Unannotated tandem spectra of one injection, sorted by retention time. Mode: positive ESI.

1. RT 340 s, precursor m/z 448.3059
BEGIN PEAKS
peak 147.085 3333
peak 175.076 6636
peak 194.115 3975
peak 224.200 4167
peak 323.664 6411
peak 332.678 3364
peak 382.274 4136
peak 398.269 5225
peak 399.267 3525
peak 401.167 3879
peak 416.277 7886
peak 417.285 4551
peak 418.290 10000
peak 448.307 9741
END PEAKS

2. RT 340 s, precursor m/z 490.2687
BEGIN PEAKS
peak 239.771 613
peak 383.163 829
peak 401.166 1101
peak 402.167 862
peak 410.214 829
peak 419.177 2338
peak 425.183 840
peak 437.193 953
peak 442.192 1964
peak 454.292 1294
peak 455.296 760
peak 458.184 726
peak 488.259 806
peak 490.269 10000
END PEAKS

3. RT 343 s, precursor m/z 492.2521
BEGIN PEAKS
peak 178.071 994
peak 215.995 1147
peak 218.956 1052
peak 272.181 1033
peak 299.111 1052
peak 330.915 1052
peak 383.149 1606
peak 389.056 1147
peak 419.175 1300
peak 439.184 1510
peak 457.197 1033
peak 461.317 1013
peak 490.269 9233
peak 492.251 10000
END PEAKS

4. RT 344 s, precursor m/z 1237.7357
BEGIN PEAKS
peak 302.182 302
peak 365.219 295
peak 442.293 335
peak 470.288 892
peak 557.584 329
peak 561.666 342
peak 630.360 10000
peak 631.364 6045
peak 632.371 1382
peak 633.367 329
peak 782.395 295
peak 807.456 322
peak 826.090 288
peak 923.338 302
END PEAKS

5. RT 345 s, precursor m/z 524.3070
BEGIN PEAKS
peak 450.274 2135
peak 451.275 650
peak 452.275 726
peak 479.180 222
peak 480.482 202
peak 486.326 291
peak 498.495 293
peak 504.284 533
peak 522.294 10000
peak 524.308 8628
END PEAKS

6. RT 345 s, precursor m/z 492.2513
BEGIN PEAKS
peak 133.105 968
peak 199.008 987
peak 314.275 1271
peak 325.388 987
peak 331.285 1670
peak 365.159 1082
peak 381.206 987
peak 404.162 1537
peak 451.470 987
peak 468.192 1328
peak 474.062 1119
peak 489.255 1271
peak 490.268 8711
peak 492.253 10000
END PEAKS

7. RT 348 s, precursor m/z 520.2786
BEGIN PEAKS
peak 182.017 740
peak 255.065 877
peak 260.994 934
peak 262.996 2312
peak 280.024 1082
peak 360.820 797
peak 450.273 3110
peak 452.282 786
peak 485.186 1230
peak 486.191 3030
peak 487.189 934
peak 498.490 1560
peak 504.297 843
peak 520.279 10000
END PEAKS

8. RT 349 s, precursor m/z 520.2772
BEGIN PEAKS
peak 244.108 1183
peak 263.001 3037
peak 386.994 1124
peak 433.493 1479
peak 450.271 2703
peak 480.474 1558
peak 485.192 1499
peak 486.189 3115
peak 487.199 1815
peak 489.284 1598
peak 490.509 1203
peak 504.283 2288
peak 505.285 1973
peak 520.279 10000
END PEAKS

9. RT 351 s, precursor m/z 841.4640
BEGIN PEAKS
peak 432.227 10000
peak 433.230 2200
peak 434.225 2954
peak 435.228 575
END PEAKS

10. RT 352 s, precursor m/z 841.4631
BEGIN PEAKS
peak 432.228 10000
peak 433.230 2529
peak 434.225 3328
peak 435.227 501
END PEAKS

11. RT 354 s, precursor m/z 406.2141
BEGIN PEAKS
peak 119.084 753
peak 120.080 663
peak 147.078 1377
peak 164.077 587
peak 182.072 995
peak 183.058 5601
peak 195.138 778
peak 200.083 1748
peak 268.976 587
peak 335.799 651
peak 361.201 587
peak 372.250 587
peak 378.217 10000
peak 384.156 625
END PEAKS

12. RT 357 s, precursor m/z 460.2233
BEGIN PEAKS
peak 148.049 268
peak 164.071 239
peak 190.163 168
peak 200.042 171
peak 311.196 236
peak 318.865 197
peak 339.191 220
peak 380.984 171
peak 400.226 320
peak 406.221 207
peak 408.201 252
peak 425.243 229
peak 458.237 291
peak 460.223 10000
END PEAKS

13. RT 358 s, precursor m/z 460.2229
BEGIN PEAKS
peak 147.045 149
peak 167.145 107
peak 274.026 107
peak 276.731 117
peak 294.182 115
peak 309.191 111
peak 382.100 105
peak 383.042 125
peak 399.214 165
peak 406.224 171
peak 407.207 123
peak 408.692 105
peak 424.244 141
peak 460.222 10000
END PEAKS

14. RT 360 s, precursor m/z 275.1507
BEGIN PEAKS
peak 102.991 1791
peak 112.009 1731
peak 130.023 1970
peak 133.101 2448
peak 188.020 1613
peak 231.180 2000
peak 232.923 1671
peak 238.105 2866
peak 247.110 1851
peak 248.120 1613
peak 252.127 1791
peak 254.121 3701
peak 263.127 10000
peak 264.126 2896
END PEAKS

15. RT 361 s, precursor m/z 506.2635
BEGIN PEAKS
peak 180.018 70
peak 192.100 96
peak 330.231 71
peak 442.281 57
peak 457.228 74
peak 460.202 58
peak 470.284 63
peak 483.241 58
peak 488.248 68
peak 489.262 58
peak 503.252 58
peak 504.236 114
peak 504.309 86
peak 506.264 10000
END PEAKS

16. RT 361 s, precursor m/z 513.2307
BEGIN PEAKS
peak 111.042 737
peak 162.132 635
peak 167.153 699
peak 225.022 953
peak 230.079 1487
peak 260.994 953
peak 262.990 661
peak 295.145 661
peak 306.143 902
peak 484.190 1766
peak 510.272 1689
peak 510.330 686
peak 511.233 10000
peak 513.228 7485
END PEAKS

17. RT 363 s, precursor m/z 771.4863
BEGIN PEAKS
peak 115.040 764
peak 150.098 748
peak 162.096 748
peak 282.201 780
peak 327.060 748
peak 481.239 939
peak 491.286 748
peak 511.716 732
peak 516.219 796
peak 597.270 812
peak 634.895 955
peak 666.944 860
peak 767.532 908
peak 771.485 10000
END PEAKS

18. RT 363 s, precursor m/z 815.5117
BEGIN PEAKS
peak 177.108 712
peak 212.946 728
peak 216.132 743
peak 321.130 791
peak 378.250 743
peak 436.436 839
peak 469.260 696
peak 502.140 791
peak 558.882 696
peak 567.412 759
peak 782.251 759
peak 793.659 696
peak 812.565 1425
peak 815.510 10000
END PEAKS

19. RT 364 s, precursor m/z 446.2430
BEGIN PEAKS
peak 163.084 742
peak 181.120 604
peak 193.125 654
peak 194.047 528
peak 194.128 755
peak 208.991 679
peak 253.757 541
peak 302.138 667
peak 336.233 554
peak 383.154 528
peak 401.163 1006
peak 404.118 755
peak 419.188 1207
peak 446.241 10000
END PEAKS

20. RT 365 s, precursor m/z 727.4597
BEGIN PEAKS
peak 163.084 338
peak 252.192 744
peak 257.199 426
peak 272.120 372
peak 277.974 352
peak 279.193 379
peak 388.287 399
peak 416.248 345
peak 584.781 345
peak 597.766 358
peak 609.128 372
peak 652.802 338
peak 710.515 514
peak 727.457 10000
END PEAKS

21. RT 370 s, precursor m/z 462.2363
BEGIN PEAKS
peak 155.074 590
peak 219.102 491
peak 277.225 644
peak 302.151 622
peak 338.822 524
peak 359.709 633
peak 394.137 622
peak 402.227 568
peak 426.257 1026
peak 449.277 535
peak 455.453 611
peak 460.223 1725
peak 460.298 906
peak 462.237 10000
END PEAKS

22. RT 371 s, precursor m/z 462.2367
BEGIN PEAKS
peak 132.106 231
peak 149.061 251
peak 250.219 247
peak 267.919 235
peak 285.064 227
peak 311.133 251
peak 353.141 231
peak 376.425 222
peak 396.401 218
peak 403.458 235
peak 426.262 828
peak 427.328 218
peak 460.221 2097
peak 462.236 10000
END PEAKS

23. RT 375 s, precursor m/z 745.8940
BEGIN PEAKS
peak 452.257 871
peak 453.260 769
peak 478.222 732
peak 486.254 1844
peak 487.258 695
peak 491.206 658
peak 503.256 10000
peak 503.756 6514
peak 504.256 8628
peak 504.758 4829
peak 505.252 4004
peak 505.760 2419
peak 506.257 2057
peak 508.261 751
END PEAKS

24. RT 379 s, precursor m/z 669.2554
BEGIN PEAKS
peak 359.211 291
peak 511.230 252
peak 533.214 778
peak 539.226 370
peak 553.242 796
peak 554.248 839
peak 555.251 536
peak 565.235 338
peak 567.219 1144
peak 568.223 458
peak 582.244 2217
peak 583.243 597
peak 667.233 583
peak 669.255 10000
END PEAKS

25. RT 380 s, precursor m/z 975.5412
BEGIN PEAKS
peak 164.104 1053
peak 243.058 1034
peak 386.841 1071
peak 448.366 1034
peak 490.266 10000
peak 491.272 1992
peak 492.264 3760
peak 494.274 1296
peak 504.244 5317
peak 505.246 3967
peak 506.264 5020
peak 507.260 2612
peak 508.267 2294
peak 509.270 1936
END PEAKS

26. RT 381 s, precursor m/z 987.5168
BEGIN PEAKS
peak 504.249 10000
peak 505.251 2502
peak 506.251 3740
peak 507.253 1050
peak 508.259 388
END PEAKS

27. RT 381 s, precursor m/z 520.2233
BEGIN PEAKS
peak 149.056 816
peak 264.001 880
peak 285.094 800
peak 342.827 944
peak 402.203 816
peak 419.175 976
peak 453.959 832
peak 465.045 880
peak 480.489 800
peak 498.495 944
peak 507.987 896
peak 517.369 1232
peak 518.390 1376
peak 520.220 10000
END PEAKS

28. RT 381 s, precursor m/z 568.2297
BEGIN PEAKS
peak 130.064 1752
peak 223.995 1495
peak 313.174 1581
peak 326.197 3503
peak 460.198 2008
peak 462.204 1367
peak 486.245 4551
peak 502.201 2030
peak 503.204 1688
peak 504.187 1666
peak 504.252 10000
peak 520.214 3162
peak 522.220 3184
peak 566.218 9209
END PEAKS

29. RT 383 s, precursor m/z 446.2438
BEGIN PEAKS
peak 130.066 79
peak 139.041 82
peak 163.081 81
peak 184.053 132
peak 214.832 94
peak 226.060 166
peak 378.281 79
peak 383.670 81
peak 390.215 121
peak 408.230 219
peak 417.432 87
peak 426.247 87
peak 432.499 93
peak 446.243 10000
END PEAKS

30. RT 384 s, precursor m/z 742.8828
BEGIN PEAKS
peak 270.127 789
peak 460.197 705
peak 471.732 789
peak 472.257 770
peak 486.264 760
peak 501.269 6401
peak 501.771 5576
peak 502.264 10000
peak 502.768 4592
peak 503.262 2634
peak 503.768 1493
peak 504.261 2245
peak 505.255 696
peak 506.275 919
END PEAKS

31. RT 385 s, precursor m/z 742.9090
BEGIN PEAKS
peak 332.162 557
peak 455.224 557
peak 456.233 511
peak 460.191 676
peak 482.309 977
peak 501.272 10000
peak 501.778 5815
peak 502.271 6045
peak 502.652 539
peak 502.771 3689
peak 503.269 2593
peak 503.772 1663
peak 504.274 648
peak 520.252 731
END PEAKS

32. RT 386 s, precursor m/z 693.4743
BEGIN PEAKS
peak 206.092 770
peak 255.221 737
peak 327.204 821
peak 344.200 804
peak 350.197 871
peak 376.132 888
peak 377.090 837
peak 435.277 720
peak 506.269 787
peak 514.737 871
peak 650.218 871
peak 680.230 737
peak 691.463 787
peak 693.475 10000
END PEAKS

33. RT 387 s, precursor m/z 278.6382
BEGIN PEAKS
peak 121.105 2050
peak 149.026 4875
peak 159.081 4312
peak 166.038 1979
peak 177.814 2050
peak 215.185 2014
peak 223.810 2120
peak 224.093 2050
peak 238.110 3215
peak 238.143 2438
peak 245.121 2720
peak 259.121 2651
peak 261.112 3428
peak 270.134 10000
END PEAKS

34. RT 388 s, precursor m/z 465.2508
BEGIN PEAKS
peak 145.063 1809
peak 161.059 2350
peak 192.099 3904
peak 210.031 4116
peak 227.058 2450
peak 397.239 1923
peak 418.244 2051
peak 419.258 1510
peak 433.229 1824
peak 434.242 10000
peak 435.236 2051
peak 436.245 2878
peak 463.304 6626
peak 465.250 2563
END PEAKS

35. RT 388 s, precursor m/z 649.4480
BEGIN PEAKS
peak 153.129 745
peak 169.075 964
peak 214.095 1146
peak 419.253 800
peak 429.255 782
peak 503.286 964
peak 505.248 891
peak 520.236 982
peak 561.086 982
peak 568.241 800
peak 622.289 782
peak 633.255 800
peak 646.299 909
peak 649.446 10000
END PEAKS

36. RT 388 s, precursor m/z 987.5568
BEGIN PEAKS
peak 504.250 10000
peak 504.279 8345
peak 505.255 3379
peak 505.280 2524
peak 505.364 260
peak 506.257 6045
peak 507.275 1860
peak 508.262 1027
peak 509.266 466
END PEAKS

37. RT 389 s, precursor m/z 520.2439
BEGIN PEAKS
peak 220.186 64
peak 432.230 70
peak 439.234 76
peak 442.485 82
peak 458.167 70
peak 466.264 68
peak 480.490 83
peak 485.273 90
peak 498.492 214
peak 507.494 146
peak 517.363 66
peak 518.301 98
peak 518.370 75
peak 520.244 10000
END PEAKS

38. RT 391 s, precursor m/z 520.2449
BEGIN PEAKS
peak 432.225 115
peak 433.225 51
peak 480.478 56
peak 498.489 51
peak 507.491 60
peak 517.317 78
peak 517.373 65
peak 518.303 106
peak 518.365 66
peak 520.245 10000
END PEAKS

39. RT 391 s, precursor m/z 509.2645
BEGIN PEAKS
peak 133.064 286
peak 146.096 293
peak 150.095 279
peak 164.106 1130
peak 165.111 301
peak 166.084 329
peak 192.101 934
peak 434.242 268
peak 446.214 311
peak 505.278 318
peak 506.266 10000
peak 507.267 5415
peak 507.323 2114
peak 509.263 1238
END PEAKS

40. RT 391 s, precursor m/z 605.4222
BEGIN PEAKS
peak 132.992 1023
peak 292.171 793
peak 313.179 741
peak 346.800 847
peak 357.143 776
peak 377.886 741
peak 458.086 776
peak 488.747 900
peak 504.215 793
peak 504.291 847
peak 510.352 847
peak 557.247 934
peak 596.812 741
peak 605.424 10000
END PEAKS

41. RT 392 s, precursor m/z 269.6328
BEGIN PEAKS
peak 209.074 3894
peak 214.952 3970
peak 218.097 4121
peak 219.103 4351
peak 232.098 4810
peak 234.115 4275
peak 248.107 5039
peak 249.105 3970
peak 253.203 3970
peak 254.992 3970
peak 261.131 4199
peak 262.122 10000
peak 266.049 4351
peak 267.203 5571
END PEAKS

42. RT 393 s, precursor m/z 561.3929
BEGIN PEAKS
peak 144.978 797
peak 177.021 983
peak 217.014 881
peak 222.926 1000
peak 274.046 881
peak 288.932 814
peak 362.356 847
peak 400.823 797
peak 447.520 898
peak 464.413 1085
peak 528.496 1220
peak 530.190 881
peak 557.607 814
peak 561.394 10000
END PEAKS

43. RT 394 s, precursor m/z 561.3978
BEGIN PEAKS
peak 124.076 765
peak 242.974 884
peak 245.132 765
peak 288.927 1619
peak 320.146 854
peak 357.279 779
peak 415.901 1035
peak 424.690 884
peak 426.201 884
peak 494.296 1064
peak 505.259 1349
peak 506.260 1199
peak 522.157 825
peak 561.398 10000
END PEAKS

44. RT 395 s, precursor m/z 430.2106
BEGIN PEAKS
peak 116.000 438
peak 120.098 464
peak 145.061 446
peak 226.951 2053
peak 253.124 473
peak 296.203 446
peak 299.242 491
peak 301.118 589
peak 323.248 446
peak 363.251 455
peak 387.213 446
peak 393.226 545
peak 394.237 670
peak 430.212 10000
END PEAKS

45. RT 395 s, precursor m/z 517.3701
BEGIN PEAKS
peak 115.057 970
peak 149.102 989
peak 161.059 989
peak 164.072 989
peak 166.003 952
peak 223.066 1172
peak 432.229 1263
peak 448.227 1062
peak 452.239 970
peak 458.372 970
peak 460.221 1172
peak 501.252 970
peak 515.373 989
peak 517.371 10000
END PEAKS

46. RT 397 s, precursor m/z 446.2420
BEGIN PEAKS
peak 106.072 307
peak 202.066 281
peak 211.902 333
peak 233.081 333
peak 292.093 275
peak 374.266 296
peak 378.661 312
peak 387.656 322
peak 392.227 275
peak 395.098 291
peak 405.098 286
peak 415.210 338
peak 444.226 5244
peak 446.239 10000
END PEAKS

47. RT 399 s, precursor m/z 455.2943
BEGIN PEAKS
peak 145.069 3124
peak 146.070 3264
peak 269.028 3195
peak 279.100 3055
peak 331.223 3750
peak 349.113 3195
peak 349.240 3473
peak 397.892 3473
peak 410.304 3610
peak 422.241 4305
peak 425.265 3473
peak 452.239 3124
peak 452.872 3819
peak 455.292 10000
END PEAKS

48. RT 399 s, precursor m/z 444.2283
BEGIN PEAKS
peak 390.219 58
peak 408.251 55
peak 409.255 78
peak 410.226 74
peak 414.274 57
peak 415.213 66
peak 444.229 10000
END PEAKS

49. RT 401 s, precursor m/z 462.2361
BEGIN PEAKS
peak 109.102 903
peak 133.099 1102
peak 137.133 973
peak 146.069 984
peak 149.096 1008
peak 161.135 1418
peak 267.195 2404
peak 293.174 1770
peak 311.187 1548
peak 337.159 1876
peak 432.313 880
peak 460.201 1442
peak 460.264 1266
peak 462.237 10000
END PEAKS

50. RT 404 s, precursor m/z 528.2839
BEGIN PEAKS
peak 186.136 746
peak 215.066 889
peak 234.966 818
peak 236.123 904
peak 376.147 947
peak 403.233 847
peak 426.699 760
peak 448.105 889
peak 465.099 760
peak 497.476 847
peak 510.807 818
peak 525.318 990
peak 526.308 1951
peak 528.283 10000
END PEAKS

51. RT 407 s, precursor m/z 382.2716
BEGIN PEAKS
peak 111.080 296
peak 184.000 303
peak 191.106 311
peak 227.809 296
peak 270.339 360
peak 273.065 339
peak 277.225 318
peak 283.882 360
peak 295.210 318
peak 332.086 303
peak 341.053 360
peak 377.113 296
peak 379.772 353
peak 382.272 10000
END PEAKS

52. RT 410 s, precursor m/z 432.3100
BEGIN PEAKS
peak 131.088 957
peak 149.095 932
peak 165.090 983
peak 176.108 957
peak 177.089 1561
peak 194.109 894
peak 224.199 1083
peak 236.198 1108
peak 268.221 806
peak 382.277 970
peak 400.285 10000
peak 401.287 3389
peak 402.286 957
peak 432.308 2330
END PEAKS

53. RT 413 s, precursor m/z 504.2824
BEGIN PEAKS
peak 159.082 159
peak 186.029 134
peak 343.845 131
peak 346.919 134
peak 399.900 131
peak 423.711 131
peak 436.228 136
peak 441.026 157
peak 441.230 216
peak 444.980 149
peak 452.426 141
peak 468.314 219
peak 502.239 193
peak 504.283 10000
END PEAKS

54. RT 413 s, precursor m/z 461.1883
BEGIN PEAKS
peak 197.120 897
peak 207.068 741
peak 322.151 637
peak 323.209 703
peak 324.670 637
peak 325.160 923
peak 339.132 884
peak 342.300 637
peak 356.115 10000
peak 357.122 1820
peak 358.121 1027
peak 441.285 689
peak 450.687 676
peak 461.190 1248
END PEAKS

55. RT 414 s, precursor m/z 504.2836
BEGIN PEAKS
peak 151.036 168
peak 197.131 183
peak 211.832 180
peak 378.858 195
peak 381.202 216
peak 401.306 165
peak 442.230 329
peak 445.219 247
peak 468.259 171
peak 469.212 183
peak 472.250 320
peak 502.246 274
peak 502.317 210
peak 504.283 10000
END PEAKS

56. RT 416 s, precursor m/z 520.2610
BEGIN PEAKS
peak 107.091 956
peak 122.100 806
peak 192.101 1024
peak 359.071 1158
peak 402.079 839
peak 419.244 1141
peak 448.252 1124
peak 461.137 872
peak 469.255 872
peak 503.340 889
peak 514.032 822
peak 518.263 5908
peak 518.365 990
peak 520.258 10000
END PEAKS

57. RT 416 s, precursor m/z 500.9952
BEGIN PEAKS
peak 137.060 4751
peak 226.949 4583
peak 309.947 6001
peak 371.246 4167
peak 406.219 4333
peak 410.224 5752
peak 426.033 4500
peak 444.217 7085
peak 446.981 4500
peak 466.230 5000
peak 467.256 6001
peak 468.230 8081
peak 468.317 10000
peak 498.305 9834
END PEAKS

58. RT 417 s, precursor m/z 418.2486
BEGIN PEAKS
peak 131.062 87
peak 134.110 90
peak 147.157 84
peak 184.054 86
peak 299.208 108
peak 321.258 89
peak 342.168 90
peak 348.745 83
peak 350.893 153
peak 368.856 83
peak 377.210 83
peak 386.270 134
peak 390.223 131
peak 418.248 10000
END PEAKS

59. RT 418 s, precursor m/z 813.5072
BEGIN PEAKS
peak 178.143 649
peak 187.110 790
peak 289.181 635
peak 340.164 635
peak 418.248 10000
peak 418.348 804
peak 419.248 3398
peak 420.247 5557
peak 420.354 649
peak 421.250 1002
peak 434.239 635
peak 522.146 762
peak 696.832 606
peak 768.224 606
END PEAKS

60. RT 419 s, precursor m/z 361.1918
BEGIN PEAKS
peak 105.066 986
peak 135.059 1261
peak 148.085 1032
peak 177.082 1147
peak 187.178 1193
peak 190.125 1078
peak 223.926 1124
peak 277.069 1307
peak 324.075 1169
peak 325.213 6768
peak 328.255 4749
peak 329.267 1628
peak 358.382 1078
peak 361.189 10000
END PEAKS

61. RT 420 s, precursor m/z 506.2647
BEGIN PEAKS
peak 119.079 815
peak 164.103 1142
peak 241.113 815
peak 310.178 897
peak 337.168 832
peak 358.231 815
peak 413.162 848
peak 435.197 1011
peak 452.985 865
peak 453.472 848
peak 468.307 1011
peak 504.246 3965
peak 504.285 10000
peak 506.266 8306
END PEAKS

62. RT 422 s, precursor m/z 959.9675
BEGIN PEAKS
peak 99.042 728
peak 449.180 793
peak 479.267 809
peak 627.045 777
peak 735.649 809
peak 763.548 728
peak 865.125 809
peak 872.258 745
peak 919.773 842
peak 919.876 728
peak 951.018 874
peak 957.325 825
peak 958.011 890
peak 959.965 10000
END PEAKS

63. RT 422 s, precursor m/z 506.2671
BEGIN PEAKS
peak 107.089 816
peak 241.914 787
peak 309.247 802
peak 356.057 743
peak 365.200 831
peak 397.801 904
peak 428.246 743
peak 432.105 860
peak 432.958 787
peak 444.217 802
peak 480.244 743
peak 503.291 991
peak 504.284 10000
peak 506.262 7129
END PEAKS

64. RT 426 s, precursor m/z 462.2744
BEGIN PEAKS
peak 151.109 480
peak 219.102 456
peak 234.145 672
peak 239.151 488
peak 244.970 456
peak 339.135 3447
peak 340.140 2607
peak 356.115 3264
peak 358.121 896
peak 406.726 456
peak 428.204 2976
peak 429.213 640
peak 460.261 1680
peak 462.276 10000
END PEAKS

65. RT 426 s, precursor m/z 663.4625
BEGIN PEAKS
peak 96.080 753
peak 189.798 886
peak 226.956 753
peak 399.219 853
peak 425.466 753
peak 493.869 870
peak 531.575 903
peak 563.663 870
peak 592.308 753
peak 622.880 920
peak 642.277 786
peak 650.307 769
peak 658.724 786
peak 663.465 10000
END PEAKS

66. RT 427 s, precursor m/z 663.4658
BEGIN PEAKS
peak 123.113 719
peak 255.103 693
peak 292.246 627
peak 345.234 1333
peak 398.925 693
peak 435.027 745
peak 485.461 640
peak 503.728 706
peak 576.799 640
peak 588.782 706
peak 615.822 640
peak 639.803 640
peak 644.034 627
peak 663.463 10000
END PEAKS

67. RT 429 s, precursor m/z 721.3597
BEGIN PEAKS
peak 262.132 519
peak 457.219 678
peak 471.236 1277
peak 472.237 607
peak 473.239 572
peak 479.366 519
peak 540.770 537
peak 563.310 625
peak 565.285 634
peak 573.291 810
peak 574.291 546
peak 575.300 1021
peak 576.306 546
peak 721.356 10000
END PEAKS

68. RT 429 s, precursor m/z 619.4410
BEGIN PEAKS
peak 226.962 784
peak 233.096 654
peak 301.156 654
peak 328.151 784
peak 350.193 686
peak 403.854 735
peak 421.661 964
peak 433.704 898
peak 521.423 751
peak 574.207 833
peak 588.358 654
peak 603.321 883
peak 614.795 784
peak 619.436 10000
END PEAKS

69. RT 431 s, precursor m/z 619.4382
BEGIN PEAKS
peak 197.075 767
peak 222.914 800
peak 278.217 1000
peak 295.162 1017
peak 313.052 817
peak 399.720 833
peak 408.905 1050
peak 480.793 950
peak 545.208 767
peak 559.333 950
peak 564.244 767
peak 571.781 767
peak 602.456 800
peak 619.438 10000
END PEAKS

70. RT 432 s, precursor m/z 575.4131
BEGIN PEAKS
peak 203.109 594
peak 227.118 682
peak 235.132 669
peak 317.133 594
peak 356.929 594
peak 358.133 581
peak 377.867 619
peak 386.321 757
peak 398.845 644
peak 460.829 581
peak 501.274 657
peak 547.036 707
peak 567.259 745
peak 575.410 10000
END PEAKS

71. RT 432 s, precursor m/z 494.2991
BEGIN PEAKS
peak 76.040 907
peak 107.968 1093
peak 313.169 1010
peak 315.957 928
peak 316.116 1093
peak 344.155 1216
peak 350.901 1196
peak 366.349 928
peak 398.976 1052
peak 422.266 928
peak 437.346 1320
peak 450.463 1010
peak 452.087 907
peak 494.301 10000
END PEAKS

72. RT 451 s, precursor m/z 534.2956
BEGIN PEAKS
peak 164.110 437
peak 188.129 293
peak 192.103 673
peak 285.173 621
peak 313.236 323
peak 418.361 349
peak 474.261 298
peak 476.329 308
peak 495.376 704
peak 513.401 339
peak 531.385 1243
peak 532.280 2239
peak 532.386 462
peak 534.295 10000
END PEAKS

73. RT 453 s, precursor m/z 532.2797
BEGIN PEAKS
peak 164.107 276
peak 192.096 240
peak 303.202 200
peak 342.764 189
peak 399.024 189
peak 451.143 222
peak 454.999 182
peak 472.256 233
peak 473.266 244
peak 487.221 247
peak 498.314 204
peak 518.604 189
peak 521.018 204
peak 532.280 10000
END PEAKS

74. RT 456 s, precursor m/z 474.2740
BEGIN PEAKS
peak 119.088 204
peak 217.977 268
peak 270.928 209
peak 321.108 304
peak 338.419 254
peak 339.845 213
peak 341.197 286
peak 355.813 241
peak 406.129 209
peak 444.158 209
peak 456.180 213
peak 461.663 213
peak 471.274 331
peak 474.275 10000
END PEAKS

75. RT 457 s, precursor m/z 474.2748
BEGIN PEAKS
peak 217.087 133
peak 287.195 112
peak 295.070 110
peak 302.041 116
peak 305.162 114
peak 312.873 120
peak 322.186 160
peak 365.253 108
peak 388.735 114
peak 427.213 112
peak 452.243 131
peak 471.285 202
peak 472.269 131
peak 474.275 10000
END PEAKS

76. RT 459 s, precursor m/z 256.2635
BEGIN PEAKS
peak 76.987 518
peak 124.114 428
peak 142.019 387
peak 153.129 485
peak 183.040 461
peak 189.165 419
peak 192.150 378
peak 199.944 411
peak 206.023 387
peak 213.924 510
peak 216.103 428
peak 219.143 395
peak 229.138 510
peak 256.263 10000
END PEAKS

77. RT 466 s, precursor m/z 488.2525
BEGIN PEAKS
peak 180.084 194
peak 262.198 206
peak 280.908 210
peak 288.919 260
peak 406.425 190
peak 418.881 198
peak 424.188 194
peak 425.047 190
peak 438.462 217
peak 444.199 275
peak 460.261 198
peak 462.548 190
peak 486.268 248
peak 488.253 10000
END PEAKS

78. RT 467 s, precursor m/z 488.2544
BEGIN PEAKS
peak 174.091 92
peak 244.873 60
peak 356.203 70
peak 385.761 72
peak 395.323 61
peak 429.149 111
peak 453.204 61
peak 458.129 60
peak 459.907 60
peak 460.260 164
peak 464.262 82
peak 485.044 61
peak 486.261 90
peak 488.253 10000
END PEAKS

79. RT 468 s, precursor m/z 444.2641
BEGIN PEAKS
peak 105.070 585
peak 237.222 560
peak 268.030 536
peak 269.086 498
peak 281.840 511
peak 304.130 536
peak 343.144 722
peak 358.920 548
peak 361.307 560
peak 365.127 560
peak 410.294 598
peak 411.258 660
peak 413.101 685
peak 444.261 10000
END PEAKS

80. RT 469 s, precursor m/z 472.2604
BEGIN PEAKS
peak 141.959 554
peak 220.130 554
peak 229.153 542
peak 234.057 577
peak 248.120 508
peak 318.826 554
peak 351.135 577
peak 359.241 600
peak 414.304 588
peak 415.694 519
peak 421.922 519
peak 435.268 611
peak 470.238 542
peak 472.256 10000
END PEAKS

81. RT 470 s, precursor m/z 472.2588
BEGIN PEAKS
peak 145.067 145
peak 176.110 102
peak 226.953 117
peak 339.049 100
peak 365.713 112
peak 414.381 161
peak 436.279 318
peak 437.275 117
peak 443.252 107
peak 451.935 110
peak 459.668 100
peak 470.276 105
peak 470.750 102
peak 472.259 10000
END PEAKS

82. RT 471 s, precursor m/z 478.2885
BEGIN PEAKS
peak 127.150 468
peak 156.139 487
peak 164.041 428
peak 212.099 497
peak 285.154 428
peak 293.148 438
peak 305.009 458
peak 307.226 652
peak 394.422 448
peak 420.852 506
peak 445.287 477
peak 475.261 1237
peak 476.288 10000
peak 478.288 3826
END PEAKS

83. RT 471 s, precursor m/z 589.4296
BEGIN PEAKS
peak 187.042 698
peak 217.070 439
peak 237.137 449
peak 280.165 468
peak 282.201 588
peak 302.754 449
peak 304.137 449
peak 307.119 449
peak 307.225 10000
peak 308.232 1395
peak 309.237 439
peak 414.279 479
peak 587.318 439
peak 589.425 5972
END PEAKS

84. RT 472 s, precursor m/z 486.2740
BEGIN PEAKS
peak 141.983 789
peak 177.087 743
peak 210.071 929
peak 219.139 728
peak 288.843 820
peak 292.132 959
peak 307.225 1393
peak 352.898 913
peak 373.708 774
peak 456.269 759
peak 465.730 851
peak 471.257 805
peak 484.260 759
peak 486.274 10000
END PEAKS

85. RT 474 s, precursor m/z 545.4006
BEGIN PEAKS
peak 263.126 2268
peak 263.168 1021
peak 302.851 983
peak 322.197 983
peak 442.984 945
peak 466.831 889
peak 474.798 964
peak 480.982 1021
peak 498.503 1305
peak 507.501 945
peak 507.997 1039
peak 519.040 1096
peak 521.528 908
peak 545.401 10000
END PEAKS

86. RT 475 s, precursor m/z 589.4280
BEGIN PEAKS
peak 140.062 613
peak 157.880 663
peak 184.011 551
peak 271.157 551
peak 284.812 526
peak 302.124 726
peak 306.080 538
peak 307.223 10000
peak 308.228 1990
peak 423.154 588
peak 439.764 663
peak 461.937 513
peak 547.329 513
peak 589.425 1765
END PEAKS

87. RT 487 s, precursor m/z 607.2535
BEGIN PEAKS
peak 459.216 1621
peak 475.220 1501
peak 476.216 1501
peak 478.239 1600
peak 487.207 2075
peak 501.223 1740
peak 502.226 2015
peak 503.239 1581
peak 530.226 1641
peak 547.232 4446
peak 548.239 3220
peak 549.252 4031
peak 605.240 1699
peak 607.253 10000
END PEAKS

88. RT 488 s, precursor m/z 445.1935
BEGIN PEAKS
peak 206.044 394
peak 232.091 374
peak 342.720 434
peak 371.963 322
peak 382.100 447
peak 383.128 315
peak 387.179 309
peak 389.225 381
peak 413.927 315
peak 423.776 381
peak 442.268 374
peak 442.749 335
peak 443.340 578
peak 445.191 10000
END PEAKS

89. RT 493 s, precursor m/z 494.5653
BEGIN PEAKS
peak 134.062 1027
peak 181.053 1046
peak 214.179 950
peak 221.153 912
peak 226.945 1083
peak 274.230 931
peak 288.920 2281
peak 356.910 1350
peak 452.726 1122
peak 463.191 1008
peak 471.296 1293
peak 485.786 950
peak 492.304 2357
peak 494.564 10000
END PEAKS

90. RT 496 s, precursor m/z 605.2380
BEGIN PEAKS
peak 475.210 4067
peak 476.221 3843
peak 477.225 3921
peak 485.232 5327
peak 486.206 3328
peak 503.248 3901
peak 515.239 5688
peak 521.245 2859
peak 531.239 7261
peak 532.240 2615
peak 549.246 4321
peak 550.256 7212
peak 559.234 10000
peak 591.258 8516
END PEAKS

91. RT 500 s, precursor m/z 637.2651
BEGIN PEAKS
peak 226.951 874
peak 428.295 694
peak 437.178 912
peak 477.224 1980
peak 478.240 900
peak 491.205 1247
peak 501.223 784
peak 502.238 1247
peak 534.203 758
peak 536.237 1131
peak 537.251 977
peak 563.222 707
peak 635.386 720
peak 637.266 10000
END PEAKS

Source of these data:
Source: Cyanobacteria
MS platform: maXis
Preparation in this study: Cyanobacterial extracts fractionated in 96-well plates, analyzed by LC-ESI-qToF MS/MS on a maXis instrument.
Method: LC-ESI-qToF MS/MS, maXis
Project: Cyanobacteria
MassIVE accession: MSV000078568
